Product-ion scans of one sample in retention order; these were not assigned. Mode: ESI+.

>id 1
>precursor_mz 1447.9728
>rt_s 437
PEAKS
341.3047;2
464.3152;3
482.3259;100
483.3293;28
484.3324;5
963.6462;27
964.6525;17
965.6534;6
966.6607;2
//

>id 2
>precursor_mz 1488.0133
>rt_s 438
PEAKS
482.3289;3
483.3267;1
524.2571;1
524.3731;100
525.3784;31
526.3807;5
963.6481;3
964.6284;1
1005.5591;1
1005.6998;17
1006.6205;1
1006.7012;10
1007.7065;4
1047.7416;2
1048.7426;1
//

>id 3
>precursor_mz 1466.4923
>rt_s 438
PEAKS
184.0783;4
277.1901;3
482.3266;16
522.3424;3
524.3062;4
524.3739;100
525.3745;41
526.3879;3
963.6501;12
964.6165;4
964.6591;4
987.6295;4
1005.6848;5
1444.9413;4
//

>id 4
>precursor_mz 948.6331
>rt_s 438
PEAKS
104.1082;3
184.0746;100
185.0748;5
258.1113;1
341.2689;1
341.3086;3
421.2789;1
482.3214;2
483.3292;1
506.3648;3
507.3671;1
524.2910;2
524.3735;62
525.3791;17
526.3136;2
526.3745;4
546.3531;1
//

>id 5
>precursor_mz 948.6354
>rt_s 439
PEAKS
104.1086;2
184.0743;100
185.0759;6
186.0809;2
341.3045;2
342.3093;1
482.3377;3
496.3457;1
506.3661;2
522.3485;2
524.3735;84
525.3773;21
526.3134;1
526.3845;1
546.3597;2
//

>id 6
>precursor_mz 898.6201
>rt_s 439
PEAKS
86.0959;1
104.1084;8
146.9832;4
183.1552;1
184.0799;2
211.1437;2
229.1556;2
318.3076;1
341.3080;3
345.1429;1
432.2706;2
459.2396;1
482.3271;1
487.2093;2
487.2810;21
488.2834;4
544.3423;2
546.2210;2
546.3546;100
547.3574;28
548.3017;2
548.3621;3
//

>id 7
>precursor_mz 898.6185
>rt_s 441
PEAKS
91.0559;3
104.1071;14
105.1074;5
129.1063;4
133.0860;3
146.9843;5
147.1151;3
201.1119;4
211.1283;3
213.1626;4
217.1383;4
229.1620;5
244.1358;3
252.1087;4
268.2650;5
269.1572;4
318.3048;5
339.3070;4
482.3280;6
487.2838;31
488.2790;6
518.3212;3
546.2626;4
546.3564;100
547.3578;22
548.2913;5
548.3583;4
607.2443;3
//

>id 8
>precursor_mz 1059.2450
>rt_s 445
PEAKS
104.0899;2
104.1093;7
420.3106;2
524.2559;2
524.3776;100
525.3823;26
526.3763;6
526.4368;2
538.3981;3
546.3585;16
547.3604;8
548.3409;3
549.4146;2
627.4774;4
1047.7557;59
1048.6224;4
1048.7628;41
1049.7673;13
1050.7391;5
//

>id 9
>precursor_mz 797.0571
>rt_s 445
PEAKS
104.1108;8
146.9867;3
184.0767;7
227.1704;2
258.1069;1
487.2857;9
488.3026;3
506.3645;3
507.3642;1
524.0396;1
524.3796;80
525.3828;31
526.3851;4
546.1699;1
546.2355;2
546.3615;100
547.3619;22
548.3635;3
550.3772;1
627.5073;1
//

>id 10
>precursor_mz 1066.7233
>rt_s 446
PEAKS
104.1069;24
258.1096;4
295.1591;5
524.3759;100
525.3774;42
526.3715;7
546.2738;4
546.3560;84
547.3594;31
1047.7251;5
//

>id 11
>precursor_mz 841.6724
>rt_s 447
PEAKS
86.0124;2
104.1083;13
105.1147;2
136.0440;2
169.0263;2
184.0760;32
185.0787;3
294.3191;2
341.3199;3
466.3242;2
466.3861;2
488.2948;2
488.3205;2
506.3628;9
524.3762;100
525.2799;2
525.3816;44
526.3730;6
546.3610;6
//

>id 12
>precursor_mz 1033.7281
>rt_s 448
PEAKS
104.1094;5
184.0755;11
466.3247;1
506.3636;3
510.3587;3
524.3775;100
525.3798;27
526.3751;4
546.3617;12
547.3638;3
548.3725;2
//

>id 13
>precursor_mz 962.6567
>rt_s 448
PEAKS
104.1078;10
105.1111;1
184.0229;1
184.0752;15
355.3204;2
466.3409;1
467.3261;2
496.3433;13
497.3483;6
498.3548;1
506.3581;3
507.3697;1
522.3642;2
524.3751;100
525.3790;33
526.3806;8
546.3447;1
//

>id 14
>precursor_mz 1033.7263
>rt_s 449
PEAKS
104.1093;21
184.0781;11
187.1128;2
246.1361;2
290.1393;1
302.1472;2
341.3098;1
465.3082;1
466.3457;1
487.2938;3
496.3514;2
506.3037;2
506.3677;3
508.3540;2
510.3461;3
510.3857;1
518.3245;1
524.3044;4
524.3767;100
525.3008;2
525.3810;26
526.3803;6
546.3609;15
547.3578;9
548.3488;1
601.4150;1
//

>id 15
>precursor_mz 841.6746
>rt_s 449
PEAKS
97.0793;2
98.9903;2
104.1090;17
146.9850;2
159.1288;2
184.0226;3
184.0742;30
273.2245;2
310.2517;2
466.3481;3
487.2711;5
488.3117;5
490.1518;2
506.3740;6
507.3619;2
524.3054;3
524.3768;100
525.3858;20
526.3835;5
546.3544;12
547.3194;2
547.3621;4
//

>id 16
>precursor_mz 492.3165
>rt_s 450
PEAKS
91.0568;28
104.1053;14
105.0756;8
117.0693;13
121.0658;8
121.1037;11
123.0457;23
125.0018;14
131.0846;19
132.0887;9
135.1142;9
136.0758;95
137.0799;20
143.0868;22
145.1044;27
147.0446;22
157.0994;17
165.0577;45
166.0595;13
168.0994;10
169.1043;13
171.1169;14
172.1222;9
181.1103;9
182.0831;39
184.0760;100
186.1325;13
270.2307;8
//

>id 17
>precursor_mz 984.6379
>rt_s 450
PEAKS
104.1082;14
124.9921;2
149.1157;1
184.0727;5
229.1470;1
258.0872;2
319.3094;2
438.1710;1
461.2602;2
466.3375;1
482.2985;1
487.2903;7
488.2832;3
496.3665;2
524.3011;1
524.3837;9
525.3878;2
532.3237;1
544.3467;4
545.3460;2
546.2552;2
546.3598;100
547.3585;26
548.3610;3
550.2898;2
550.3926;60
551.3999;12
573.3955;2
//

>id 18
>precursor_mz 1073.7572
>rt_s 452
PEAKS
86.0970;4
104.1079;26
165.0956;10
167.0992;2
169.0267;6
184.0749;15
185.0818;3
339.2887;4
429.3763;5
430.3980;3
433.2828;9
445.3127;2
454.3028;3
506.3638;4
522.3577;3
524.3777;83
525.3797;21
526.3712;6
546.3646;4
547.3599;2
550.3288;4
550.3910;100
551.3926;24
552.3876;4
564.4104;3
653.4973;3
654.5128;2
1073.7633;34
//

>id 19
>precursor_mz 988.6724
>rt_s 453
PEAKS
104.1089;12
184.0730;11
185.0788;1
487.2772;3
496.3419;4
506.3498;1
524.3748;9
525.3808;3
526.3727;1
532.3810;4
546.3591;26
547.3592;12
548.3176;1
548.3651;2
549.3564;1
550.2701;1
550.3915;100
551.2982;1
551.3953;33
552.3979;6
//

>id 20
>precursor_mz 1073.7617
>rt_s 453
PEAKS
104.1057;15
165.0919;3
184.0720;12
317.2282;2
318.2850;2
433.2829;4
454.3055;5
506.3739;3
507.3713;3
522.3708;5
523.3660;4
524.2567;3
524.2981;4
524.3776;100
525.3773;22
526.3898;7
532.3766;4
546.3572;5
548.3473;3
550.2901;4
550.3927;83
551.4008;20
552.4020;7
564.4004;2
572.3705;4
627.4811;3
653.4873;3
1073.7646;49
//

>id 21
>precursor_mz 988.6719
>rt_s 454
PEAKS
104.1086;15
166.0869;1
184.0737;18
185.0833;1
258.1137;2
313.2744;1
335.2569;1
355.3255;1
478.3248;2
487.2269;1
487.2901;4
488.2918;2
496.2834;1
496.3388;11
497.3460;3
518.3295;1
524.3690;11
525.3811;4
532.3734;2
542.3314;1
546.3596;45
547.2966;2
547.3622;23
548.3615;5
549.3490;1
550.3926;100
551.3994;24
552.3985;7
//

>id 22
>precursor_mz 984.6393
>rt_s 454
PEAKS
104.1095;14
105.1004;2
184.0760;8
229.1480;1
269.1597;2
318.3004;4
319.3207;1
388.1704;1
461.2633;2
475.2964;1
487.2863;8
488.2636;2
488.2909;1
496.3352;3
518.3270;4
524.3774;7
532.3829;1
544.3440;6
545.3502;2
546.2426;2
546.2798;5
546.3582;100
547.2928;1
547.3607;25
548.2996;2
548.3550;5
550.3934;57
551.3888;8
//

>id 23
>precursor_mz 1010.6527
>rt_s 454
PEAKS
81.0327;5
104.1079;30
147.1200;6
180.1429;5
184.0750;7
288.1262;4
318.3025;5
322.1705;5
355.3134;7
459.2591;5
487.2668;5
496.3077;5
496.3453;13
513.2971;8
518.2905;5
519.3251;5
524.3170;5
524.3756;18
525.3754;9
526.3820;8
546.3666;15
547.3547;8
548.3679;4
572.3753;100
573.3721;37
574.3803;9
593.2606;5
647.5173;4
//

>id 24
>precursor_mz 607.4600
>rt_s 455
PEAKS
86.0989;3
100.0936;2
109.1035;2
129.1044;2
130.0651;2
133.9643;2
140.0660;2
141.0147;2
156.0786;3
165.0914;8
184.0874;2
189.1239;2
217.0733;2
274.1075;3
280.2436;2
286.1476;2
293.2099;6
311.1858;2
337.2367;63
338.2435;8
341.2845;2
360.2636;2
398.1519;2
451.3047;3
465.1396;2
605.4269;2
607.4645;100
//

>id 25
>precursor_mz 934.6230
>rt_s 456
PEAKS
104.1067;7
142.0379;3
175.1198;3
181.0006;3
184.0749;23
199.0206;3
216.0563;3
277.2181;3
324.3225;4
325.3283;3
355.3259;60
356.2927;4
356.3281;13
435.2892;3
437.3476;6
438.3605;4
478.3335;13
479.3379;10
494.3561;3
496.2610;5
496.3440;100
497.3431;25
498.3452;6
499.3434;3
524.3837;8
546.3726;3
547.3557;6
743.4106;3
//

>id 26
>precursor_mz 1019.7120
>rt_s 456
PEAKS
104.1061;8
183.0373;5
184.0458;2
184.0736;6
188.1065;2
313.2776;5
416.3440;2
421.2734;3
422.2766;3
437.3553;21
438.3538;4
496.3502;10
497.3503;2
513.2971;2
518.3222;3
520.3541;2
522.3591;6
524.2935;2
524.3766;100
525.3763;22
526.3847;5
527.3880;2
550.3967;2
551.3903;2
572.3746;2
607.4683;2
691.5044;2
691.5504;5
//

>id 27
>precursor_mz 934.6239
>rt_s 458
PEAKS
104.1083;13
157.0522;4
165.1664;4
184.0754;23
279.1384;4
313.2786;6
318.3017;7
355.3208;12
468.3436;3
478.3287;13
494.3494;4
496.2281;4
496.3435;100
497.3437;23
498.3517;7
511.3661;4
524.3781;5
532.2667;4
533.3242;4
546.3654;6
606.2845;4
//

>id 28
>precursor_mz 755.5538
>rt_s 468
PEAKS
184.0745;6
377.2707;29
378.2744;7
379.2787;1
401.2708;100
402.2749;25
403.2767;3
//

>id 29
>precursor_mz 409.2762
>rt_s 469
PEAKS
91.0573;5
94.9917;4
97.0659;4
97.1041;4
104.9891;5
105.0069;4
105.0738;11
109.1043;6
113.0007;100
118.0625;5
119.0892;5
124.9986;5
133.0801;3
133.1009;8
143.0851;4
144.0934;4
149.1402;4
169.0269;39
170.0355;4
174.1368;3
201.1744;4
204.0776;4
228.1865;5
269.2316;9
//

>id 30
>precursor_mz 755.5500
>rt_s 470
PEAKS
95.0899;3
120.0841;2
153.0637;2
184.0747;100
185.0739;2
212.9626;2
295.1994;2
374.2625;2
377.2725;21
378.2738;6
397.2329;2
401.2695;65
402.2765;13
403.2109;2
403.2810;2
//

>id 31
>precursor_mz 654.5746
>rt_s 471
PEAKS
211.2077;2
252.2722;6
253.2758;1
264.2701;3
265.2587;1
282.2817;100
283.2852;18
284.2863;2
300.2928;10
301.2950;1
//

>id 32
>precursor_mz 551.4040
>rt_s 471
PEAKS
86.1012;6
104.1085;30
106.0534;6
130.9916;6
138.0563;7
142.1024;6
142.1259;6
165.1227;6
171.1148;5
184.0758;100
185.0721;7
214.0438;5
258.1101;6
282.9679;6
337.2090;9
337.2813;8
338.2124;7
369.2905;5
369.3409;25
374.2697;18
374.7634;7
393.2306;7
394.2291;6
407.3461;6
532.3862;7
537.4274;6
548.3772;9
551.4092;9
//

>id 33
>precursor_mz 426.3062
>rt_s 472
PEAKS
65.9592;3
95.0875;3
103.0567;9
108.0874;3
112.9991;4
118.0871;2
119.0920;3
120.0833;100
120.1107;3
121.0878;13
129.0717;3
131.0424;3
131.0587;4
131.0868;3
132.0462;2
133.1008;4
135.1174;5
137.0702;3
145.0995;4
149.0624;4
161.1311;2
166.0888;19
167.0904;5
169.0301;6
175.1550;3
191.0932;2
239.1396;3
325.2402;2
//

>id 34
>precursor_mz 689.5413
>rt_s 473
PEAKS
282.2849;5
331.2310;2
332.2304;2
335.2599;24
336.2629;5
337.2731;1
348.2850;1
377.2712;100
378.2749;21
379.2768;3
//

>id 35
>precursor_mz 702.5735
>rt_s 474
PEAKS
252.2710;2
264.2723;1
282.2818;39
283.2413;1
283.2835;7
300.2940;3
347.2610;2
348.2907;100
349.2948;23
350.2981;2
377.2702;47
378.2747;10
379.2781;2
//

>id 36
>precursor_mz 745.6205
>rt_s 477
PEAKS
122.0199;2
123.1174;2
132.0756;2
150.0619;3
151.1139;2
173.1337;2
177.1265;2
205.1308;2
245.2405;2
252.2756;3
277.2267;4
282.2814;100
283.2861;14
284.2874;3
300.3062;3
301.2847;2
332.2312;2
337.2805;3
355.2206;2
365.2746;4
366.2857;4
403.2824;22
404.2938;5
405.2873;3
431.2784;2
434.2736;4
435.2810;2
467.3312;3
//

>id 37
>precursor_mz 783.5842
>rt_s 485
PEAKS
184.0755;24
185.0763;1
282.2808;6
283.2892;1
401.2686;2
402.3012;3
403.2868;100
404.2892;22
405.2920;3
427.2866;1
//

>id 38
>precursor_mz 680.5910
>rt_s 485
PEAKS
239.2412;2
252.2704;3
264.2691;2
282.2808;60
283.2843;13
284.2844;1
300.2899;5
313.2760;5
350.2592;1
351.2318;7
352.2316;2
353.2699;100
354.2728;10
//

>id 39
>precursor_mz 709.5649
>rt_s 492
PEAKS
282.2824;1
353.2680;100
354.2710;20
355.2730;2
377.2696;5
378.2721;1
379.2839;71
380.2871;18
381.2914;2
//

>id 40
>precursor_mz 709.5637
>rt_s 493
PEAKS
282.2769;3
283.2801;1
353.2665;100
354.2696;19
355.2695;2
377.2685;1
379.2828;69
380.2840;17
381.2882;3
//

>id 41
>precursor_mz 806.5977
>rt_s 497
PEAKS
146.9835;3
169.0249;6
184.0760;8
185.0756;1
282.2812;2
341.3081;5
342.3094;2
379.2828;5
401.2645;3
403.2838;1
410.2722;1
416.3148;13
417.3173;6
429.3011;3
435.2961;1
449.2915;1
450.3013;100
451.2321;3
451.3049;34
452.3065;7
475.2812;4
476.2868;2
509.2783;5
510.2921;1
621.4858;1
623.4985;1
624.5158;2
747.4899;2
//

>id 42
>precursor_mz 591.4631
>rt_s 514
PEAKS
81.0741;2
127.0646;2
184.0743;2
211.1521;2
214.1729;2
235.1784;2
253.2516;2
255.1679;2
259.9770;2
293.1617;2
293.2101;34
294.2138;9
321.2415;22
322.2476;6
335.2332;2
341.3104;2
589.4219;2
591.4661;100
//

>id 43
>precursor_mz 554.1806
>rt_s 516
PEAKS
104.1068;8
124.9830;8
135.0781;8
168.0587;8
173.0970;8
177.0495;7
184.0744;71
223.0106;7
223.0649;62
224.0586;24
225.0413;77
226.0412;18
267.0034;7
281.0521;25
285.0114;50
286.0100;21
298.0319;9
299.0620;100
300.0640;13
301.0602;8
355.0744;82
356.0710;17
357.0637;25
369.3368;10
371.0916;7
373.0786;10
551.6340;25
552.6276;14
//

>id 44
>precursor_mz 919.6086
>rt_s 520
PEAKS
111.0432;1
148.9917;2
149.1010;1
169.0275;3
183.0421;11
184.0479;2
282.2815;2
341.3046;10
342.3062;4
343.3174;1
349.2465;1
435.2810;1
449.3002;6
452.3128;2
453.3090;1
489.1745;1
489.2946;100
490.2295;1
490.2972;24
491.3025;5
780.5057;1
913.4461;1
//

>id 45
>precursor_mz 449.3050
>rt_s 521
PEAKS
95.0889;11
98.9858;81
103.0564;6
105.0717;4
106.0712;3
107.0831;4
109.1050;5
112.9998;4
120.0821;60
121.0825;5
121.1030;4
133.0995;4
137.0650;4
137.1011;4
139.0243;4
144.1044;7
149.0608;4
155.0116;100
157.0228;3
163.1165;3
163.1502;4
166.0858;8
167.0938;5
183.0438;71
184.0435;7
184.0762;4
188.0656;15
195.0697;4
//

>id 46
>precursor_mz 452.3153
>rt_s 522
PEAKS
80.9656;5
93.0693;5
98.9854;66
99.0878;5
113.0004;26
122.0609;5
131.0829;5
137.0016;6
147.1040;5
155.0119;100
155.0683;5
156.0199;11
157.0164;11
163.1395;4
166.1326;6
169.0269;30
183.0423;63
188.0685;35
323.2024;5
333.2154;5
341.3032;15
342.3188;9
449.3459;5
450.3647;5
452.3193;31
//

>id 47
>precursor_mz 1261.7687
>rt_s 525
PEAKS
186.0774;6
204.0868;19
205.0902;2
366.1404;100
367.1444;15
368.1455;2
528.1905;2
572.5241;3
//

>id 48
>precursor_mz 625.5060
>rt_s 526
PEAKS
94.0737;4
96.0949;4
109.0973;4
147.1175;4
171.1125;3
173.1347;4
183.9400;4
231.1743;4
261.2213;4
279.2307;8
289.9404;3
290.9305;4
333.9572;3
353.9596;3
354.9459;3
393.9875;5
415.9747;6
455.9902;4
477.9967;12
478.9912;4
540.0098;15
541.0011;5
558.0039;5
568.3278;4
621.9540;4
622.0319;100
623.0383;33
623.4272;3
//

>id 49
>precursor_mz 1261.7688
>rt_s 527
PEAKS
186.0748;4
204.0867;17
366.1390;100
367.1426;15
368.1444;3
572.5236;2
//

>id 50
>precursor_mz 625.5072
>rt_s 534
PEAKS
107.0846;3
121.0244;4
123.1170;4
133.1012;3
154.1359;4
167.0325;3
190.1744;3
254.9402;4
270.9505;3
290.9215;4
291.9439;4
331.9515;5
333.9544;5
351.9749;3
355.0802;3
413.9808;7
416.9855;4
455.9945;4
457.9944;3
475.9901;4
477.9664;7
477.9951;8
540.0108;21
542.0073;4
558.0203;5
622.0331;100
622.9446;4
623.0383;31
//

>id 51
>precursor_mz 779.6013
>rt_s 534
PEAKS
89.0585;3
184.0745;9
189.0343;6
197.9629;5
201.0554;3
208.0665;6
267.2721;4
277.2254;3
339.2892;6
341.3072;100
342.3083;34
381.2992;22
382.3031;8
419.2131;4
421.2948;92
422.2953;28
423.3502;14
423.3958;3
424.2094;4
424.3579;3
439.3000;7
463.2747;4
480.2760;11
495.3487;5
513.3433;7
761.6063;5
762.6094;5
777.4983;4
//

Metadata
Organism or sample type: Mus musculus
MS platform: maXis
Treatment: vehicle gavage
Health: healthy
Material: jejunum
Method: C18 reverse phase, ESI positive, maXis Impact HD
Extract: methanol-water (7:3)
Background: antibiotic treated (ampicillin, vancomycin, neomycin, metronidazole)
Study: Antibiotic Mice All Tissue
Accession: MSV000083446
